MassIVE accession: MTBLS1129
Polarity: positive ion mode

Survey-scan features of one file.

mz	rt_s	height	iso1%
594.546	202	6.7e3	42
639.025	202	6.2e3	111
257.138	202	4.8e3	-
942.395	203	6.5e3	90
594.295	203	5.2e3	87
279.096	203	8.3e3	-
574.358	203	5.6e3	31
341.132	203	3.8e3	24
596.341	203	3.2e3	-
274.968	204	3.8e3	-
881.223	204	5.2e3	-
256.954	204	3.7e3	-
830.454	205	3.3e3	-
991.189	205	1.2e4	-
933.117	205	8.3e3	-
933.234	205	5.7e3	-
584.354	205	4.6e3	96
991.436	205	8.0e3	-
199.188	205	4.2e3	-
274.965	205	3.3e3	-
881.446	205	3.3e3	-
932.940	206	8.5e3	-
991.499	206	7.0e3	-
654.142	206	5.3e3	-
654.343	206	5.2e3	-
203.063	206	1.3e4	-
545.453	206	3.6e3	-
545.287	206	3.5e3	69
654.542	206	3.1e3	-
805.386	206	8.0e3	-
758.426	206	7.5e3	-
805.789	206	4.7e3	-
556.349	206	4.6e3	28
718.439	206	3.9e3	50
805.586	207	7.8e3	-
805.186	207	6.7e3	-
873.942	207	3.8e3	90
637.865	207	1.1e4	87
707.951	207	6.6e3	118
279.092	208	8.0e3	21
90.526	208	4.7e3	-
592.367	208	4.1e3	36
750.462	209	2.3e4	32
574.358	209	1.7e4	28
474.357	209	8.3e3	30
585.271	209	3.5e3	-
239.966	209	1.2e4	21
772.443	209	8.7e3	42
229.139	209	7.0e3	16
304.247	209	1.4e4	16
272.936	209	1.1e4	-
732.452	209	1.0e4	38
932.940	209	3.7e3	-
719.701	209	3.1e3	121
185.022	210	9.6e3	-
577.368	210	3.7e3	54
262.077	210	3.5e3	-
331.210	210	1.2e4	15
156.041	211	5.5e3	-
183.079	211	4.1e3	-
362.888	211	2.7e4	-
316.055	211	1.7e4	-
198.940	211	1.4e4	-
188.920	211	1.2e4	-
231.907	211	7.9e3	-
280.097	211	7.6e3	-
101.950	211	7.5e3	-
100.111	211	4.2e3	-
216.950	211	3.3e3	-
167.013	211	2.1e4	-
81.521	211	1.3e4	-
184.003	211	1.3e4	-
272.933	211	1.1e4	-
118.122	211	7.5e3	-
718.435	211	7.0e3	33
98.984	211	5.4e3	-
282.903	211	4.5e3	-
748.446	212	1.5e4	35
733.787	212	6.8e3	-
733.586	212	6.2e3	-
733.988	212	4.6e3	-
599.379	212	3.5e3	57
734.187	212	3.2e3	-
272.936	212	1.1e4	-
556.347	212	3.3e3	-
257.975	212	7.9e3	-
661.576	212	3.2e3	-
171.148	213	1.9e4	10
661.374	213	3.7e3	-
622.921	213	3.4e3	-
623.122	213	3.2e3	-
621.391	213	4.1e3	55
544.027	213	4.0e3	-
724.696	213	3.5e3	106
712.048	214	2.7e4	120
689.876	214	3.9e3	50
274.968	214	3.3e3	-
643.405	214	3.7e3	-
779.399	214	3.2e3	128
544.347	215	5.5e3	26
209.201	215	3.5e3	-
740.418	216	1.3e4	31
718.433	216	4.0e3	38
665.419	216	3.7e3	65
566.328	216	8.0e3	26
695.881	216	1.0e4	69
703.573	216	5.9e3	-
714.853	216	4.9e3	68
706.872	216	4.4e3	63
256.954	216	4.1e3	-
476.906	216	4.0e3	86
613.344	216	3.6e3	65
236.168	217	7.4e3	15
894.647	217	3.6e3	75
720.451	217	2.4e4	32
149.060	217	2.1e4	9
118.065	217	8.8e3	-
742.433	217	6.9e3	33
295.049	217	6.3e3	-
199.131	217	6.2e3	-
687.432	217	3.9e3	66
217.104	218	1.2e4	-
732.451	218	2.4e4	36
576.374	218	7.5e3	31
646.324	218	5.6e3	116
709.446	218	4.0e3	84
754.432	218	3.8e3	-
646.576	219	8.5e3	49
312.150	219	3.4e3	-
736.399	219	1.2e4	54
736.146	219	7.0e3	140
158.961	219	7.6e3	-
331.206	219	4.5e3	-
165.046	219	4.3e3	-
731.457	219	3.9e3	65
82.014	220	4.0e3	-
89.507	220	3.1e3	-
799.102	220	6.9e3	79
798.936	220	4.6e3	150
959.122	220	3.3e3	-
508.326	220	3.3e3	82
257.979	221	7.9e3	-
958.921	221	4.5e3	-
958.722	221	4.4e3	-
753.470	221	3.4e3	-
597.324	221	9.4e3	34
737.401	221	5.5e3	-
884.681	221	5.0e3	-
884.479	221	4.2e3	-
737.234	221	3.8e3	128
371.265	221	3.6e3	35
885.083	221	3.2e3	-
558.792	221	1.3e4	-
500.321	221	8.8e3	25
482.311	221	7.1e3	25
540.591	221	5.3e3	-
884.879	221	4.8e3	-
61.008	221	4.0e3	-
279.096	222	7.6e3	-
523.001	222	4.0e3	-
775.484	222	3.6e3	-
740.418	222	9.7e3	33
274.968	222	3.1e3	-
734.466	223	1.2e4	37
537.678	223	4.6e3	74
756.451	223	3.8e3	-
797.497	223	3.4e3	73
390.139	224	1.7e4	25
857.462	224	1.4e4	152
653.087	224	5.5e3	42
643.601	224	4.5e3	-
552.350	224	4.2e3	85
643.349	224	3.5e3	100
652.835	224	4.1e3	111
282.903	224	4.6e3	-
556.347	225	1.6e4	26
567.029	225	4.0e3	87
144.982	225	3.3e3	-
770.410	225	8.7e3	-
538.337	225	5.9e3	32
714.442	225	4.7e3	-
260.925	225	3.9e3	-
264.121	226	7.6e3	-
581.703	226	4.4e3	89
274.965	226	3.4e3	-
718.434	226	3.3e3	-
326.085	226	1.0e4	-
236.999	226	3.6e3	-
231.907	226	6.9e3	-
124.086	226	5.9e3	-
914.093	226	5.4e3	-
596.379	226	4.2e3	89
761.913	227	4.9e3	80
914.291	227	4.7e3	-
761.748	227	4.5e3	112
913.893	227	3.8e3	-
914.497	227	3.1e3	-
171.993	227	4.4e3	-
611.054	227	3.6e3	82
385.147	228	1.2e4	20
218.151	228	4.8e3	-
279.092	228	7.7e3	-
167.548	228	3.6e3	-
625.729	228	3.3e3	86
810.605	229	3.2e3	-
749.450	230	5.4e3	-
562.359	230	5.3e3	-
204.174	230	4.3e3	-
219.899	230	4.2e3	-
697.781	230	4.1e3	-
398.762	230	3.6e3	45
705.373	230	3.3e3	-
872.225	230	1.8e4	-
871.973	230	1.7e4	66
871.724	230	8.6e3	80
315.178	230	5.5e3	-
705.573	230	3.2e3	-
430.330	230	7.8e3	28
748.446	230	1.3e4	-
399.769	231	4.3e3	-
353.233	232	6.4e3	27
386.712	232	3.2e3	-
522.341	232	2.5e4	27
540.353	232	2.3e4	25
772.422	232	1.9e4	32
756.731	232	1.4e4	-
576.620	232	1.3e4	-
698.447	232	1.3e4	45
740.476	232	8.3e3	45
648.847	232	3.6e3	59
580.345	232	2.0e4	30
393.224	233	5.6e3	-
759.573	233	5.1e3	-
544.347	233	4.4e3	-
770.431	233	3.6e3	-
780.551	235	5.7e3	-
806.565	235	3.6e3	-
414.336	235	1.6e4	28
760.584	236	2.0e4	-
428.318	236	7.4e3	27
772.825	236	3.3e3	-
782.566	236	1.1e4	-
758.569	236	1.1e4	-
810.596	236	4.9e3	-
508.324	236	4.9e3	-
594.878	236	3.5e3	70
918.599	236	3.1e3	-
929.471	236	4.5e3	-
595.128	236	3.6e3	-
761.587	236	7.5e3	-
606.135	236	4.5e3	-
785.585	236	4.2e3	-
605.884	237	3.8e3	71
617.141	237	5.4e3	-
616.890	237	3.8e3	94
627.899	238	6.1e3	78
628.148	238	5.9e3	-
797.165	238	5.3e3	-
629.387	238	4.2e3	-
629.139	238	3.2e3	86
784.582	238	6.1e3	-
808.582	238	4.8e3	-
845.857	238	3.2e3	108
639.155	238	7.9e3	40
638.904	238	6.1e3	88
841.225	238	4.5e3	-
640.394	238	4.5e3	-
783.571	238	4.4e3	-
640.141	238	4.1e3	76
787.598	238	3.7e3	-
650.161	239	9.2e3	39
786.600	239	8.9e3	47
523.737	239	3.6e3	-
649.911	239	7.1e3	97
651.402	239	6.0e3	-
860.532	239	4.1e3	142
651.152	239	4.0e3	97
946.381	239	3.7e3	-
533.732	239	3.6e3	-
946.250	239	3.3e3	-
524.726	239	3.3e3	-
661.169	239	1.1e4	40
660.917	239	8.1e3	104
662.407	239	6.3e3	46
532.543	239	6.1e3	-
533.533	239	5.5e3	-
662.157	239	5.4e3	92
875.211	239	4.4e3	127
532.743	239	4.0e3	-
942.302	239	3.4e3	-
542.537	240	5.8e3	-
841.338	240	4.4e3	-
532.340	240	3.9e3	-
533.332	240	3.8e3	-
673.916	240	3.3e3	-
672.178	240	1.5e4	41
671.924	240	1.0e4	101
673.412	240	9.2e3	-
542.339	240	8.1e3	-
541.548	240	8.0e3	-
542.138	240	7.0e3	-
541.146	240	7.0e3	-
673.165	240	6.6e3	107
889.888	240	5.4e3	134
757.255	240	5.2e3	-
890.888	240	5.1e3	-
537.943	240	3.4e3	-
683.180	240	1.7e4	-
684.423	240	1.6e4	-
550.153	240	1.2e4	-
682.930	240	1.2e4	110
551.143	240	1.1e4	-
549.951	240	9.4e3	-
550.940	240	8.5e3	47
550.354	240	8.5e3	-
684.169	240	7.5e3	109
683.682	240	7.0e3	-
551.344	240	6.6e3	-
904.561	240	6.3e3	157
550.552	240	5.1e3	-
684.923	240	4.5e3	-
906.213	240	4.5e3	114
552.138	240	4.4e3	-
546.748	240	4.2e3	-
678.925	240	3.9e3	-
891.542	240	3.4e3	96
546.947	240	3.3e3	-
667.917	240	3.1e3	-
694.187	241	2.0e4	42
724.700	241	1.8e4	-
558.957	241	1.7e4	-
559.948	241	1.5e4	-
693.937	241	1.4e4	111
559.159	241	1.2e4	-
695.427	241	1.1e4	44
558.758	241	1.1e4	-
559.748	241	1.1e4	41
708.448	241	1.0e4	-
560.149	241	9.5e3	-
695.178	241	8.8e3	102
919.234	241	7.0e3	156
555.753	241	4.8e3	-
644.399	241	4.7e3	-
556.542	241	3.5e3	-
689.931	241	3.5e3	-
920.896	241	3.5e3	151
552.337	241	3.3e3	-
318.877	241	1.2e4	-
101.951	241	7.2e3	-
705.196	241	2.7e4	-
567.762	241	2.6e4	-
568.955	241	1.5e4	-
706.433	241	1.4e4	-
933.912	241	1.1e4	132
568.165	241	8.9e3	-
564.358	241	7.1e3	-
569.157	241	6.7e3	-
560.945	241	6.0e3	-
555.551	241	5.1e3	-
257.979	241	4.7e3	-
696.672	241	4.3e3	-
137.987	241	3.7e3	-
576.769	242	2.3e4	-
576.370	242	2.1e4	-
715.951	242	2.0e4	111
567.965	242	1.9e4	-
568.751	242	1.9e4	45
704.944	242	1.8e4	121
567.562	242	1.7e4	-
568.551	242	1.4e4	-
948.587	242	1.3e4	135
576.969	242	1.2e4	-
574.357	242	1.1e4	-
706.183	242	1.1e4	104
705.696	242	1.1e4	-
577.960	242	8.4e3	-
717.942	242	7.2e3	-
573.362	242	6.9e3	-
706.936	242	5.9e3	-
564.558	242	5.8e3	-
572.961	242	5.8e3	-
935.566	242	5.3e3	67
936.232	242	5.1e3	-
700.935	242	4.4e3	-
565.348	242	3.7e3	-
797.115	242	3.6e3	-
573.563	242	3.2e3	-
565.547	242	3.2e3	-
700.687	242	3.1e3	-
577.559	242	2.5e4	-
577.759	242	1.8e4	-
577.359	242	1.8e4	44
717.441	242	1.7e4	-
717.190	242	1.2e4	104
578.752	242	8.3e3	-
574.153	242	6.2e3	55
586.962	242	5.2e3	-
707.679	242	5.2e3	-
577.166	242	5.1e3	-
710.415	242	4.8e3	48
